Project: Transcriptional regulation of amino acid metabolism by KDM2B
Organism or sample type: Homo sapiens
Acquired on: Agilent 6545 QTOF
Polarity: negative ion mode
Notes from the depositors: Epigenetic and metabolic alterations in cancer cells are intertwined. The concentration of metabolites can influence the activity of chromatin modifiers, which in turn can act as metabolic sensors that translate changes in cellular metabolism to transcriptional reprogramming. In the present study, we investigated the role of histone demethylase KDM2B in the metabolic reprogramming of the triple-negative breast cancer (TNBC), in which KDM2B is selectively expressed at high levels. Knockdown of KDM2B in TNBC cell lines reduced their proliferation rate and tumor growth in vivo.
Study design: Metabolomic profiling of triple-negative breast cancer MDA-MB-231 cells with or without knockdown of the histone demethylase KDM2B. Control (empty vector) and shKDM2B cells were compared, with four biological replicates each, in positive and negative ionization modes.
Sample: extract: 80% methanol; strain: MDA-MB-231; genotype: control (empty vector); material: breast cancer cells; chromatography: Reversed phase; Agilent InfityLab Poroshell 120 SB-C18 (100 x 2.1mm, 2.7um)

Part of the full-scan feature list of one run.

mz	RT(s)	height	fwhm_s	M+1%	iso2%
388.0658	114	7.4e4	6	-	-
288.1199	115	1.1e5	5	-	-
641.1359	115	6.7e4	4	-	-
466.0515	115	2.2e5	10	17	-
619.1539	115	1.4e5	4	-	-
98.9476	115	1.4e5	19	-	-
200.0557	115	1.3e5	8	-	-
564.0291	115	5.9e4	8	-	-
913.2065	115	5.9e4	6	-	-
419.1304	115	5.1e4	3	-	-
421.1033	115	4.9e4	8	-	-
483.9641	115	4.1e4	6	-	-
622.0131	115	3.6e4	5	-	-
288.8765	116	2.9e5	8	-	-
126.0187	116	2.4e5	5	-	-
441.1136	116	1.8e5	4	-	-
543.9658	116	1.7e5	18	-	-
204.0327	116	1.7e5	5	-	-
158.0447	116	1.7e5	4	-	-
657.0135	116	1.5e5	6	-	-
207.0311	116	1.1e5	93	-	-
358.1262	116	1.0e5	3	-	-
205.0516	116	7.8e4	16	-	-
446.0628	116	7.7e4	10	-	-
82.0282	116	7.4e4	5	-	-
407.1240	116	6.2e4	4	-	-
377.0347	116	5.5e4	10	-	-
488.0436	116	5.5e4	7	-	-
583.9109	116	5.4e4	14	-	-
237.0421	116	5.3e4	7	-	-
218.0663	116	5.0e4	4	-	-
219.0309	116	4.6e4	28	-	-
238.0385	116	3.6e4	6	-	-
197.8069	117	3.5e5	7	-	-
554.1241	117	2.7e5	5	27	-
290.8740	117	2.7e5	9	-	-
567.9148	117	1.7e5	21	-	-
399.0186	117	1.3e5	5	-	-
231.0301	117	1.2e5	7	-	-
457.1010	117	6.8e4	5	-	-
588.0750	117	6.0e4	7	-	-
687.9431	117	5.5e4	5	-	-
316.1147	117	5.4e4	5	-	-
193.0153	117	5.4e4	9	-	-
341.0299	117	5.4e4	6	-	-
227.9599	117	5.0e4	5	-	-
241.0102	117	4.9e4	6	-	-
440.0391	117	4.3e4	3	-	-
84.0439	117	3.5e4	5	-	-
337.0187	117	2.7e5	8	-	-
195.8100	117	2.5e5	7	-	-
347.0472	117	2.5e5	7	-	-
581.1089	117	1.8e5	3	-	-
595.0953	117	1.7e5	7	26	-
199.8043	117	1.7e5	7	-	-
197.0250	117	1.3e5	9	-	-
845.1847	117	1.2e5	7	39	-
617.0771	117	1.2e5	6	-	-
678.9948	117	7.7e4	6	-	-
211.9956	117	7.6e4	9	-	-
242.0278	117	7.3e4	7	-	-
339.0152	117	6.2e4	5	-	-
593.0421	117	5.3e4	5	-	-
889.1450	117	5.0e4	6	-	-
589.0776	117	4.1e4	6	-	-
102.0182	117	3.9e4	15	-	-
576.1058	117	3.7e4	5	-	-
498.0725	117	3.5e4	2	-	-
137.0342	118	3.5e5	4	-	-
163.0044	118	5.6e4	11	-	-
184.9845	118	5.3e4	14	-	-
201.8012	118	4.8e4	6	-	-
438.0822	119	1.5e5	10	20	-
542.0467	119	1.4e5	9	22	-
292.8712	119	9.4e4	8	-	-
435.1190	119	8.5e4	4	-	-
867.1632	119	7.3e4	7	51	-
148.0424	119	3.5e4	7	-	-
951.0652	119	3.5e4	3	-	-
520.0656	119	1.4e5	7	-	-
460.0439	119	1.1e5	9	-	-
201.9668	119	7.5e4	9	-	-
929.0834	119	7.2e4	9	-	-
244.0629	119	3.9e4	2	-	-
264.0103	120	1.5e5	6	-	-
311.0860	120	1.0e5	4	-	-
600.0312	120	6.3e4	9	-	-
190.0008	120	6.1e4	4	-	-
410.0879	120	4.1e4	9	-	-
376.0820	120	3.6e4	9	-	-
116.0339	121	2.3e5	8	-	-
275.0888	121	8.0e4	5	-	-
218.0197	121	6.4e4	3	-	-
253.9809	121	5.5e4	4	-	-
502.0277	121	4.8e4	4	-	-
321.0761	121	3.7e4	3	-	-
92.9264	121	2.7e5	4	-	-
94.9235	121	2.0e5	4	-	-
154.9270	121	1.5e5	4	-	-
161.0444	121	1.3e5	13	-	-
295.0928	121	1.1e5	3	12	-
243.9524	121	6.9e4	3	-	-
593.1345	121	4.8e4	4	-	-
180.9720	121	4.0e4	5	-	-
162.8378	121	3.9e4	7	-	-
258.1822	122	1.8e5	3	-	-
249.0548	122	1.7e5	6	10	-
157.0105	122	8.9e4	4	-	-
245.0777	122	8.1e4	5	-	-
100.0072	122	7.9e4	16	-	-
253.0959	122	4.3e4	3	-	-
315.0960	122	4.2e4	3	-	-
198.9170	122	3.6e4	7	-	-
277.0748	122	3.5e4	3	-	-
368.0586	123	2.6e5	5	13	15
339.0802	123	1.6e5	3	-	-
285.1065	123	6.8e4	3	-	-
485.1018	123	4.5e4	5	-	-
182.9903	123	5.1e4	7	-	-
428.1644	123	4.4e4	3	-	-
272.0175	124	1.3e5	7	-	-
928.2109	124	1.1e5	4	83	-
600.1711	124	7.4e4	6	24	-
656.1120	124	6.3e4	7	55	-
789.0894	124	6.2e4	5	-	-
569.5583	124	5.7e4	7	52	-
628.1468	124	4.1e4	5	-	-
1034.2388	124	3.9e4	4	-	-
287.9814	124	3.6e4	5	-	-
665.0655	124	3.6e4	5	-	-
709.1208	125	2.9e5	5	27	14
102.0546	125	2.6e5	5	-	-
286.0334	125	2.5e5	5	-	-
917.2201	125	2.5e5	4	77	-
248.0116	125	1.7e5	3	-	-
278.0256	125	1.3e5	4	-	-
649.1003	125	1.3e5	5	39	21
308.0155	125	1.2e5	6	-	-
864.6434	125	1.1e5	4	60	-
822.1908	125	9.0e4	3	29	-
304.0613	125	8.8e4	5	-	-
354.0616	125	8.6e4	5	-	-
731.1029	125	8.4e4	6	37	-
214.0521	125	6.7e4	5	-	-
627.1405	125	5.6e4	4	-	-
415.0764	125	4.4e4	3	-	-
966.2075	125	4.4e4	4	78	-
558.5667	125	4.3e4	4	-	-
365.9994	125	4.1e4	5	-	-
717.0352	125	3.9e4	5	-	-
939.2052	125	3.7e4	4	-	-
940.2048	125	3.5e4	4	-	-
397.0918	125	1.3e5	5	22	-
421.0844	125	1.2e5	5	-	-
267.9966	125	7.5e4	7	-	-
844.1715	125	6.7e4	5	-	-
585.0220	125	5.5e4	4	67	-
126.0546	125	5.3e4	5	-	-
291.0518	125	5.1e4	6	-	-
875.6345	125	3.7e4	4	117	-
655.1090	126	2.2e5	7	-	-
292.0482	126	1.4e5	7	-	-
100.0753	126	1.1e5	4	-	-
529.1222	126	5.2e4	3	-	-
872.6383	126	5.2e4	3	-	-
274.0149	126	3.7e4	5	-	-
340.0578	127	8.5e4	4	-	-
293.0816	127	4.7e4	4	-	-
453.1129	127	4.3e4	4	-	-
432.1253	127	3.5e5	4	15	-
391.1126	127	2.5e5	4	16	-
413.0941	127	7.8e4	3	-	-
299.0373	127	6.3e4	5	-	-
224.0325	127	5.1e4	6	-	-
331.0448	127	4.2e4	5	-	-
372.1047	127	4.2e4	3	-	-
216.0424	128	2.7e5	4	-	-
262.0569	128	1.7e5	5	-	-
531.1087	128	1.2e5	5	-	-
111.0185	128	1.1e5	10	-	-
300.0256	128	9.7e4	6	-	-
230.0662	128	8.1e4	5	-	-
327.0237	128	5.9e4	5	-	-
553.0896	128	5.6e4	5	-	-
441.0808	128	5.1e4	4	-	-
954.1956	128	3.8e4	4	-	-
424.1362	129	2.2e5	4	22	-
226.0716	129	1.7e5	5	-	-
212.0556	129	1.4e5	4	-	-
150.0548	129	1.1e5	5	-	-
572.1185	129	8.9e4	4	20	-
932.2136	129	7.3e4	4	35	-
316.0416	129	7.1e4	8	-	-
523.1181	129	7.0e4	4	-	-
341.0386	129	6.8e4	4	-	-
163.0386	129	6.5e4	3	-	-
228.0872	129	6.4e4	4	-	-
264.0277	129	5.9e4	5	-	-
357.0549	129	4.8e4	5	-	-
338.9883	129	4.1e4	21	-	-
205.0349	129	1.2e5	4	-	-
545.0996	129	8.5e4	4	23	-
131.0336	129	7.2e4	14	-	-
265.0496	129	6.6e4	3	-	-
284.0414	129	6.4e4	6	-	-
451.1104	129	4.3e4	4	-	-
253.9990	129	4.1e4	6	-	-
663.1137	130	2.9e5	4	26	-
110.0234	130	2.6e5	6	-	-
418.0409	130	2.3e5	6	13	-
346.0580	130	1.4e5	5	-	-
404.0648	130	1.0e5	4	-	-
440.0223	130	9.4e4	6	-	-
410.0316	130	8.2e4	7	-	-
328.0478	130	6.7e4	4	-	-
685.0977	130	6.1e4	5	-	-
282.0053	130	5.2e4	4	-	-
187.1078	130	4.6e4	4	-	-
467.1088	130	3.6e4	5	-	-
420.0957	130	3.5e4	4	-	-
99.0073	131	2.4e5	5	-	-
252.0984	131	1.9e5	6	10	-
457.1017	131	7.5e4	6	26	-
247.0389	131	7.5e4	5	-	-
581.0927	131	4.2e4	4	-	-
584.1402	132	2.2e5	9	24	-
400.0030	132	1.1e5	7	-	-
358.0184	132	1.1e5	6	-	-
498.0057	132	7.9e4	6	21	-
257.0273	132	5.8e4	4	-	-
294.0583	132	4.6e4	4	-	-
185.0060	132	1.7e5	5	-	-
459.5922	132	4.4e4	5	61	-
276.0258	133	8.3e4	5	12	36
286.0541	133	8.1e4	4	-	-
335.0658	133	5.1e4	5	-	-
275.0000	133	4.1e4	5	-	-
148.0061	134	3.7e5	6	-	-
246.0168	134	2.4e5	5	-	-
94.9235	134	2.2e5	37	-	-
245.1141	134	2.0e5	4	-	-
142.9950	134	1.9e5	43	-	-
144.0289	134	1.0e5	4	-	-
261.0276	134	9.9e4	8	-	-
383.0235	134	4.0e4	3	14	26
285.0729	135	3.3e5	6	-	-
102.9553	135	3.2e5	37	-	-
92.9266	135	3.1e5	36	-	-
173.0056	135	9.9e4	7	-	-
401.0605	135	6.2e4	3	-	-
361.0425	135	5.7e4	5	-	-
189.0205	136	1.6e5	70	-	-
403.1291	136	6.2e4	4	16	-
382.0745	136	4.3e4	5	-	-
154.9270	137	1.2e5	30	-	-
178.0166	137	8.5e4	9	-	-
231.1349	137	6.5e4	4	11	-
106.0212	137	4.6e4	76	-	-
678.0968	137	4.2e4	8	32	-
213.8884	137	3.5e4	5	-	-
132.9450	137	1.1e5	32	-	-
453.0670	137	7.5e4	6	12	-
201.8014	137	6.9e4	6	-	-
206.0479	137	5.7e4	11	-	-
198.9356	137	4.9e4	9	-	-
235.9259	137	3.6e4	10	-	-
205.8390	137	3.6e4	5	-	-
139.0059	138	1.2e5	6	-	-
418.0710	139	7.2e4	4	12	-
364.1190	139	7.2e4	5	19	-
400.0332	139	5.4e4	4	-	-
336.0874	140	3.3e5	8	12	3
173.0056	140	9.0e4	11	-	-
795.1796	140	8.1e4	5	33	16
217.1186	140	6.8e4	4	-	-
410.0617	140	6.3e4	4	12	-
641.1920	140	4.1e4	4	36	-
386.0956	141	2.5e5	4	28	-
229.0824	141	1.5e5	4	9	-
164.9560	141	1.1e5	25	-	-
174.0444	141	9.7e4	16	-	-
120.0143	141	5.3e4	7	-	-
356.0686	141	4.6e4	5	-	-
689.9968	141	4.1e4	6	29	-
358.0684	141	4.0e4	7	15	-
513.0973	141	9.8e4	5	21	10
166.0267	141	9.4e4	4	-	-
260.0455	141	4.3e4	6	-	-
156.0825	141	3.6e4	4	-	-
170.8321	141	3.5e4	7	-	-
198.0375	142	2.4e5	2	-	-
258.1458	142	1.8e5	4	17	-
190.0009	142	1.5e5	10	-	-
234.0785	142	4.1e4	3	-	-
198.9172	142	3.9e4	3	-	-
284.0251	142	3.8e4	7	-	-
283.1642	142	3.6e4	4	14	-
98.9476	143	8.7e4	73	-	-
276.0172	143	7.0e4	7	-	-
202.0375	143	5.0e4	6	-	-
245.1141	143	3.4e5	5	12	-
231.0983	143	8.8e4	5	11	-
190.0170	144	1.9e5	3	-	-
309.1094	145	1.8e5	5	15	-
321.0489	146	3.5e5	6	11	-
235.0714	146	4.3e4	3	-	-
481.0920	146	8.0e4	5	19	-
246.0614	146	5.6e4	4	-	-
197.8069	147	3.2e5	6	3	49
195.8100	147	2.6e5	6	2	-
451.1023	147	2.0e5	4	17	6
441.0740	147	1.7e5	4	-	-
443.0706	147	6.3e4	4	22	-
767.2365	147	3.8e4	4	34	-
198.9357	148	5.7e4	6	-	-
399.1090	148	1.1e5	6	13	-
160.0605	149	2.4e5	6	-	-
292.0432	150	1.7e5	6	12	8
115.0386	150	5.8e4	49	-	-
328.0202	150	5.6e4	6	-	-
678.0972	150	3.7e4	8	-	-
176.0362	151	2.8e5	140	-	-
190.9975	151	2.8e5	9	-	-
192.0329	151	2.7e5	4	-	-
198.0737	151	2.0e5	6	-	-
147.0096	151	1.3e5	84	-	-
144.0338	151	1.0e5	36	-	-
276.0172	151	9.3e4	7	11	8
205.0516	151	7.9e4	51	-	-
203.0336	151	6.7e4	6	-	-
202.0375	151	5.5e4	5	-	-
123.0091	151	4.5e4	8	-	-
265.9886	151	4.1e4	7	-	-
234.0784	151	3.8e4	3	-	-
231.1349	151	3.6e5	4	12	-
190.0008	151	2.0e5	6	-	-
172.0606	151	2.0e5	4	-	-
161.0252	151	1.7e5	17	-	-
146.0254	151	1.2e5	14	-	-
162.9853	151	8.7e4	40	-	-
173.0447	151	7.0e4	3	-	-
260.0456	151	5.7e4	6	-	-
217.0344	151	4.8e4	6	-	-
284.0252	151	4.3e4	7	-	-
283.1644	151	3.9e4	5	15	-
689.9969	152	4.7e4	7	24	-
433.1944	153	7.8e4	5	18	-
286.0539	153	4.4e4	5	-	-
226.0525	153	4.0e4	4	-	-
199.0716	153	1.2e5	5	-	-
251.1038	153	6.1e4	5	-	-
265.0866	153	3.8e4	5	-	-
196.0722	154	1.9e5	4	-	-
146.0447	154	1.2e5	4	-	-
453.0763	154	6.9e4	5	13	-
173.0059	157	7.1e4	17	-	-
249.0548	157	7.1e4	5	-	-
305.0454	157	2.7e5	6	-	-
740.1867	157	5.5e4	4	36	11
599.1263	157	5.4e4	4	23	18
164.9263	158	8.0e4	23	-	-
252.0877	159	7.2e4	5	-	-
237.0878	159	4.6e4	3	-	-
133.0494	159	2.7e5	5	-	-
207.8361	160	5.6e4	25	-	-
98.0233	161	2.6e5	8	-	-
193.8146	161	4.7e4	25	-	-
188.0244	161	3.8e4	20	-	-
160.0240	162	1.1e5	5	-	-
277.0859	162	6.5e4	3	-	-
293.0816	162	9.9e4	4	12	6
364.1191	162	9.5e4	4	17	-
201.8014	162	9.1e4	26	-	-
158.0132	163	1.2e5	62	-	-
273.0726	163	3.7e4	4	16	-
178.9995	163	1.1e5	98	-	-
174.0081	163	5.6e4	11	-	-
213.8885	163	4.1e4	25	-	-
568.1395	164	7.5e4	5	24	8
337.0451	164	1.7e5	5	13	-
317.0986	165	3.4e5	5	14	2
286.0506	165	1.7e5	5	12	-
394.0917	165	3.9e4	5	13	-
683.1671	165	3.6e4	6	33	-
400.0790	166	2.8e5	5	16	4
476.0769	166	5.3e4	5	18	-
212.0557	166	3.8e4	5	-	-
436.0564	166	5.1e4	5	17	42
259.1302	167	3.3e5	5	11	-
599.1263	167	4.3e4	5	29	16
757.2021	167	4.0e4	4	37	-
129.0545	167	1.0e5	37	-	-
174.0445	167	6.9e4	15	-	-
482.1457	167	4.8e4	6	16	-
184.0606	168	8.3e4	5	-	-
235.0718	169	4.7e4	4	-	-
226.8841	170	4.7e4	6	-	-
132.9450	171	6.5e4	8	-	-
102.0182	171	1.5e5	6	-	-
201.1235	173	2.1e5	4	-	-
